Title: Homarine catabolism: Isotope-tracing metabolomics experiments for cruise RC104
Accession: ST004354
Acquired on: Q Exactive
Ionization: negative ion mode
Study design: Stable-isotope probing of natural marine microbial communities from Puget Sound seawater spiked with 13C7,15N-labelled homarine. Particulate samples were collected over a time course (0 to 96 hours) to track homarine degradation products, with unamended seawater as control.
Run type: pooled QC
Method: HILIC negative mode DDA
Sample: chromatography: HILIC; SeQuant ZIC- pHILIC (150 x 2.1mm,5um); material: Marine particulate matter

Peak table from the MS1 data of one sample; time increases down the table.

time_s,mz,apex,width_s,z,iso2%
612,122.035,4.4e4,5,-,-
612,107.024,4.2e4,9,-,-
612,148.051,3.8e4,8,-,-
612,163.062,3.7e4,9,-,-
612,105.045,3.0e4,8,-,-
612,159.067,2.6e4,21,-,-
612,162.066,2.3e4,9,-,-
612,99.019,2.2e4,9,-,-
612,65.997,2.0e4,16,-,-
612,69.008,2.0e4,15,-,-
612,197.957,1.9e4,44,-,-
612,175.062,1.9e4,11,-,-
612,97.039,1.6e4,11,-,-
612,212.131,1.5e4,11,-,-
612,108.019,1.5e4,9,-,-
612,138.066,1.4e4,11,-,-
612,128.881,1.4e4,10,-,-
612,152.045,1.3e4,11,-,-
612,314.905,1.3e4,9,-,-
612,138.030,1.2e4,6,-,-
613,96.975,4.7e4,26,-,-
613,164.936,1.3e4,9,-,-
614,154.993,6.9e4,15,-,-
614,171.019,1.4e4,26,-,-
616,148.863,6.7e4,27,-,-
616,71.013,1.5e4,39,-,-
617,96.921,9.5e4,27,-,-
617,118.000,4.8e4,43,-,-
617,462.989,2.7e4,22,-,-
617,460.992,2.2e4,19,-,-
617,239.140,1.8e4,60,-,-
617,248.973,1.3e4,24,-,-
618,106.921,5.2e4,34,-,-
618,156.990,2.2e4,20,-,-
618,211.279,1.9e4,12,-,-
618,96.722,1.6e4,15,-,-
618,61.026,1.4e4,31,-,-
619,61.017,8.7e4,7,-,-
619,250.048,6.5e4,65,-,-
619,108.919,4.9e4,17,-,-
